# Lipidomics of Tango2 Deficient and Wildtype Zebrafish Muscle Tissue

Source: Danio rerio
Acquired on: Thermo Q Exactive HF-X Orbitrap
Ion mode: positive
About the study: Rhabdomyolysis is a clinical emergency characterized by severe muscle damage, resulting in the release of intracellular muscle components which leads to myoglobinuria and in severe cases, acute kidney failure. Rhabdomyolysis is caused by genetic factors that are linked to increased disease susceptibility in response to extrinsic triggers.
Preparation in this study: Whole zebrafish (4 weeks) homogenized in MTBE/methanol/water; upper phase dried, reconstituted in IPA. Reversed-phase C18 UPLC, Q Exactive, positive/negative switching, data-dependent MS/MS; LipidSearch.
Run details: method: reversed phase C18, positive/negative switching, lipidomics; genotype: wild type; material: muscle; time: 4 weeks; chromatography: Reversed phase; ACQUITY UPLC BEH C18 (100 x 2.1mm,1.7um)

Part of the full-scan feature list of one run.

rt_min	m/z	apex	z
14.10	495.441	2.4e7	1
14.10	637.519	2.1e7	1
14.10	593.457	1.9e7	1
14.10	613.519	1.6e7	1
14.10	915.743	1.1e7	-
14.10	813.698	1.1e7	-
14.10	987.741	8.6e6	1
14.10	966.762	6.0e6	-
14.10	965.759	5.8e6	-
14.10	1072.835	5.5e6	-
14.10	851.655	4.1e6	-
14.10	1005.790	4.0e6	-
14.10	678.553	3.4e6	-
14.10	929.698	3.1e6	-
14.10	1497.979	3.1e6	-
14.10	1017.729	3.1e6	-
14.10	1004.720	3.0e6	-
14.10	981.787	2.4e6	-
14.10	925.929	1.8e6	-
14.13	941.701	2.8e7	1
14.13	975.740	1.6e7	1
14.13	976.798	1.3e7	1
14.13	578.523	1.1e7	-
14.13	954.760	1.1e7	-
14.13	797.664	6.1e6	1
14.13	697.519	4.8e6	-
14.13	992.720	4.4e6	1
14.13	967.878	3.9e6	-
14.13	1798.488	3.9e6	-
14.13	1449.978	3.8e6	1
14.13	1795.488	3.7e6	-
14.13	1026.814	3.0e6	-
14.13	287.136	2.2e6	-
14.15	563.551	3.4e7	1
14.15	959.789	2.5e7	-
14.15	282.279	1.5e7	-
14.15	1008.802	7.6e6	1
14.15	368.425	7.4e6	-
14.15	581.562	6.0e6	-
14.15	250.053	3.8e6	-
14.15	294.160	2.5e6	-
14.17	1135.058	3.3e7	1
14.17	861.791	2.3e7	1
14.17	833.763	8.0e6	1
14.17	1048.836	6.1e6	1
14.17	1475.993	3.9e6	-
14.17	1499.992	3.0e6	1
14.19	865.670	2.1e7	1
14.19	823.678	1.6e7	1
14.19	901.771	6.3e6	-
14.19	834.722	5.8e6	-
14.19	951.883	5.8e6	1
14.19	1724.468	5.8e6	1
14.19	839.654	5.2e6	-
14.19	809.703	5.2e6	-
14.19	481.160	3.8e6	-
14.19	639.582	2.2e6	-
14.19	759.673	2.0e6	-
14.21	801.698	1.6e7	1
14.21	860.740	1.3e7	-
14.21	862.740	8.2e6	-
14.21	619.471	6.1e6	1
14.21	1712.463	3.2e6	1
14.24	891.684	3.1e7	1
14.24	886.753	1.9e7	1
14.24	926.784	1.7e7	1
14.24	835.718	1.3e7	1
14.24	218.868	1.2e7	-
14.24	989.846	1.0e7	1
14.24	337.274	4.6e6	-
14.24	1729.440	4.4e6	-
14.24	1764.496	4.3e6	-
14.24	1738.474	4.1e6	-
14.24	980.866	4.1e6	-
14.24	1750.493	3.8e6	-
14.24	966.849	3.7e6	-
14.24	1755.451	3.6e6	-
14.24	317.247	3.5e6	-
14.24	1780.463	2.8e6	-
14.26	967.715	1.9e7	1
14.26	1217.389	1.4e7	1
14.26	874.768	1.2e7	-
14.26	1216.386	1.1e7	-
14.26	1002.813	6.1e6	1
14.26	988.828	5.1e6	-
14.26	615.498	4.1e6	-
14.26	940.833	4.1e6	-
14.26	954.849	3.7e6	-
14.26	311.237	3.7e6	-
14.26	1355.371	3.5e6	-
14.26	1799.487	3.2e6	-
14.26	967.771	3.2e6	-
14.28	507.441	8.1e6	-
14.28	782.569	3.0e6	-
14.28	293.226	2.2e6	-
14.30	628.538	2.7e7	-
14.30	780.708	2.5e7	1
14.30	955.772	1.5e7	-
14.30	754.692	1.2e7	1
14.30	481.425	8.5e6	-
14.30	979.816	5.5e6	-
14.30	964.909	3.3e6	-
14.33	952.796	2.3e7	1
14.33	837.694	2.2e7	1
14.33	815.712	2.1e7	1
14.33	533.457	1.1e7	1
14.33	1010.817	8.6e6	1
14.33	673.518	8.0e6	1
14.33	510.460	6.2e6	-
14.33	811.679	4.6e6	1
14.33	823.718	4.2e6	-
14.33	1726.473	3.8e6	1
14.33	993.730	3.5e6	-
14.33	797.702	2.5e6	-
14.35	570.460	3.5e6	-
14.37	913.727	1.3e7	1
14.37	677.550	1.2e7	1
14.37	1001.757	9.6e6	1
14.37	645.488	7.5e6	1
14.37	849.737	3.5e6	-
14.37	383.331	2.5e6	-
14.39	917.758	2.1e7	-
14.39	985.803	2.0e7	-
14.39	652.538	1.8e7	-
14.39	905.700	1.7e7	1
14.39	939.741	1.6e7	1
14.39	957.791	1.5e7	-
14.39	879.686	1.4e7	1
14.39	979.769	1.3e7	1
14.39	914.781	1.1e7	1
14.39	977.827	7.2e6	-
14.39	955.715	5.9e6	1
14.39	929.699	5.7e6	1
14.39	853.671	5.4e6	1
14.39	635.503	4.9e6	-
14.42	679.566	9.1e6	1
14.42	1451.995	5.2e6	1
14.42	964.798	4.2e6	-
14.42	1007.807	3.4e6	1
14.42	965.754	2.9e6	-
14.42	1502.006	2.6e6	-
14.42	1577.428	2.3e6	-
14.44	615.535	1.5e7	1
14.44	609.488	1.5e7	1
14.44	653.549	1.4e7	-
14.44	940.797	1.1e7	1
14.44	978.813	1.0e7	-
14.44	675.534	8.6e6	1
14.44	966.810	6.5e6	1
14.44	1003.769	6.2e6	1
14.44	857.905	5.5e6	-
14.44	1051.851	5.4e6	-
14.44	539.495	4.5e6	-
14.44	903.682	4.4e6	1
14.44	931.715	4.1e6	-
14.44	1059.295	3.6e6	-
14.44	1476.999	3.1e6	1
14.46	943.716	1.6e7	1
14.46	1291.407	1.2e7	1
14.46	983.797	3.9e6	-
14.46	725.551	3.4e6	1
14.46	1149.076	3.3e6	1
14.46	355.070	1.9e6	-
14.48	986.816	1.1e7	1
14.48	799.679	8.5e6	1
14.48	941.752	4.9e6	-
14.48	990.811	4.1e6	-
14.48	1133.315	3.1e6	-
14.48	784.584	2.7e6	-
14.50	825.695	2.1e7	1
14.50	867.685	1.7e7	1
14.50	938.810	1.4e7	-
14.50	836.738	6.5e6	-
14.50	841.670	6.0e6	1
14.50	641.549	3.4e6	-
14.50	803.712	3.2e6	1
14.50	773.663	2.7e6	-
14.53	563.551	1.5e7	-
14.53	369.352	1.2e7	-
14.53	282.279	1.1e7	-
14.53	1651.448	4.2e6	-
14.53	984.277	3.7e6	-
14.53	263.237	3.6e6	-
14.53	519.441	3.0e6	-
14.55	954.812	2.5e7	1
14.55	1012.834	1.3e7	1
14.55	310.310	6.2e6	-
14.55	1785.500	3.8e6	-
14.55	968.875	3.6e6	-
14.55	1690.482	3.0e6	1
14.55	340.293	3.0e6	-
14.57	888.768	2.0e7	1
14.57	863.751	1.9e7	1
14.57	862.755	1.7e7	-
14.57	940.831	1.7e7	1
14.57	218.868	1.3e7	-
14.57	1753.523	9.3e6	1
14.57	1742.508	9.1e6	1
14.57	942.849	7.7e6	-
14.57	1758.479	5.7e6	1
14.57	617.515	5.0e6	-
14.57	1779.540	4.7e6	-
14.57	956.865	4.7e6	-
14.57	1768.524	4.5e6	1
14.57	982.880	3.2e6	-
14.59	837.731	1.9e7	1
14.59	261.221	1.0e7	-
14.59	1727.508	6.5e6	1
14.59	525.466	4.7e6	-
14.59	317.247	4.2e6	-
14.59	335.258	3.0e6	-
14.62	849.765	3.4e7	-
14.62	928.799	2.1e7	1
14.62	611.503	9.0e6	1
14.62	811.718	5.9e6	1
14.62	499.451	4.0e6	-
14.62	1732.465	3.9e6	1
14.62	1701.491	2.8e6	1
14.62	1715.494	2.7e6	-
14.62	684.611	2.5e6	-
14.64	852.714	3.0e7	-
14.64	1716.495	5.5e6	1
14.64	903.786	5.4e6	-
14.64	311.237	3.5e6	-
14.64	256.263	3.2e6	-
14.64	1652.447	2.3e6	-
14.66	953.758	3.2e7	1
14.66	598.491	3.1e7	-
14.66	902.730	2.0e7	-
14.66	647.504	2.0e7	1
14.66	1004.827	5.6e6	-
14.66	980.775	5.1e6	-
14.66	1720.472	3.7e6	1
14.68	509.457	3.1e7	1
14.68	998.818	2.9e7	-
14.68	1365.428	9.8e6	1
14.68	969.730	9.5e6	1
14.68	679.566	9.3e6	-
14.68	714.619	8.9e6	1
14.68	813.695	7.7e6	1
14.71	907.716	2.2e7	1
14.71	959.806	1.1e7	-
14.71	945.729	1.0e7	-
14.71	851.753	6.0e6	-
14.71	787.678	3.8e6	-
14.71	533.457	3.6e6	-
14.71	817.729	3.4e6	-
14.71	1704.501	3.4e6	-
14.71	1730.515	3.0e6	-
14.71	1006.842	2.8e6	-
14.71	1478.007	2.6e6	-
14.73	637.519	2.7e7	1
14.73	839.710	2.6e7	1
14.73	559.472	2.0e7	1
14.73	919.774	1.9e7	-
14.73	881.701	1.8e7	1
14.73	941.758	1.7e7	1
14.73	615.535	1.6e7	-
14.73	916.798	1.2e7	1
14.73	837.768	1.2e7	-
14.73	677.550	1.2e7	1
14.73	864.790	6.9e6	-
14.73	855.685	6.7e6	1
14.73	957.731	6.6e6	1
14.73	982.788	4.9e6	-
14.73	983.806	4.0e6	-
14.73	1646.452	2.8e6	-
14.73	1355.370	2.6e6	-
14.73	1725.469	2.4e6	-
14.75	953.817	2.3e7	-
14.75	915.743	2.1e7	1
14.75	1050.850	1.1e7	1
14.75	1149.073	8.9e6	1
14.75	980.826	7.3e6	-
14.75	931.715	6.1e6	1
14.75	967.771	4.3e6	-
14.75	664.604	4.2e6	-
14.75	968.828	3.5e6	-
14.75	992.827	3.5e6	-
14.75	705.582	2.8e6	-
14.75	327.289	2.3e6	-
14.75	1666.489	2.2e6	-
14.75	639.582	2.0e6	-
14.77	626.523	3.2e7	-
14.77	613.519	2.8e7	1
14.77	917.756	1.5e7	1
14.77	942.813	1.4e7	1
14.77	933.730	5.3e6	1
14.77	1795.492	2.9e6	-
14.77	1480.025	2.9e6	-
14.79	585.488	1.8e7	1
14.79	1004.856	4.6e6	-
14.79	1454.011	3.8e6	1
14.79	646.633	2.9e6	-
14.79	1133.315	2.7e6	-
14.79	667.565	2.6e6	-
14.79	1059.297	2.5e6	-
14.79	1799.496	2.3e6	-
14.79	369.429	2.2e6	-
14.82	1026.849	2.5e7	1
14.82	1012.833	1.2e7	-
14.82	559.509	5.3e6	-
14.82	684.612	2.6e6	-
14.84	1441.444	8.2e6	-
14.84	1577.430	2.7e6	-
14.84	908.259	2.5e6	-
14.84	759.673	1.9e6	-
14.86	827.710	2.8e7	1
14.86	569.541	2.7e7	-
14.86	843.687	8.5e6	1
14.86	639.535	6.8e6	1
14.86	1438.445	6.5e6	1
14.86	985.883	3.9e6	-
14.86	1692.502	3.3e6	-
14.86	1429.390	3.3e6	-
14.86	607.392	3.2e6	-
14.86	806.728	2.4e6	-
14.88	915.813	2.1e7	-
14.88	865.767	1.1e7	-
14.88	839.751	1.0e7	1
14.88	339.289	1.0e7	-
14.88	313.274	8.2e6	-
14.88	1731.537	8.1e6	1
14.88	891.786	6.0e6	-
14.88	801.694	6.0e6	1
14.88	1654.495	6.0e6	-
14.88	1710.482	5.5e6	1
14.88	1762.511	4.8e6	1
14.88	535.509	4.2e6	-
14.88	527.483	4.0e6	-
14.88	699.602	2.4e6	-
14.91	630.554	2.3e7	-
14.91	930.814	2.1e7	1
14.91	940.821	1.9e7	-
14.91	218.870	1.5e7	-
14.91	591.581	1.5e7	1
14.91	831.742	1.3e7	-
14.91	619.613	8.4e6	-
14.91	1705.523	8.3e6	1
14.91	877.857	6.9e6	-
14.91	1679.509	6.5e6	1
14.91	1757.556	5.5e6	1
14.91	1736.497	4.7e6	1
14.91	263.237	3.6e6	-
14.91	1684.466	3.5e6	1
14.91	918.844	3.1e6	-
14.91	265.253	3.0e6	-
14.93	869.700	2.4e7	1
14.93	905.801	7.7e6	-
14.93	1694.513	6.9e6	1
14.93	944.863	4.9e6	-
14.93	1668.499	4.1e6	1
14.93	310.310	3.9e6	-
14.93	958.879	3.6e6	-
14.93	813.736	3.5e6	-
14.95	931.772	3.0e7	1
14.95	988.834	1.4e7	1
14.95	982.843	5.7e6	-
14.95	788.615	2.8e6	-
14.97	956.829	2.6e7	1
14.97	1038.850	1.8e7	1
14.97	866.769	7.3e6	-
14.97	1747.548	5.2e6	-
14.97	1734.547	3.6e6	-
14.97	1719.530	3.5e6	1
14.97	1772.563	3.4e6	1
14.97	681.588	2.8e6	-
14.97	565.567	2.7e6	-
15.00	649.519	2.6e7	1
15.00	947.745	9.8e6	1
15.00	981.787	7.0e6	1
15.00	341.305	5.8e6	-
15.00	261.221	4.2e6	-
15.00	986.824	3.8e6	-
15.00	827.752	3.3e6	-
15.00	970.879	3.1e6	-
15.00	1693.521	3.1e6	-
15.00	1745.551	2.9e6	-
15.00	657.547	2.8e6	-
15.00	1783.568	2.5e6	1
15.00	851.711	2.3e6	-
15.00	908.259	2.2e6	-
15.00	540.498	2.2e6	-
15.02	623.504	3.0e7	-
15.02	971.747	1.0e7	1
15.02	218.873	8.3e6	-
15.02	1708.534	5.1e6	-
15.02	1455.013	4.0e6	-
15.02	1725.480	3.8e6	-
15.02	958.882	3.0e6	-
15.02	595.531	3.0e6	-
15.02	1713.493	2.8e6	-
15.02	327.289	2.7e6	-
15.02	997.763	2.7e6	-
15.02	385.329	2.7e6	-
15.02	1750.514	2.5e6	-
15.02	932.865	1.9e6	-
15.04	679.566	1.7e7	1
15.04	918.813	1.5e7	1
15.04	567.526	1.1e7	-
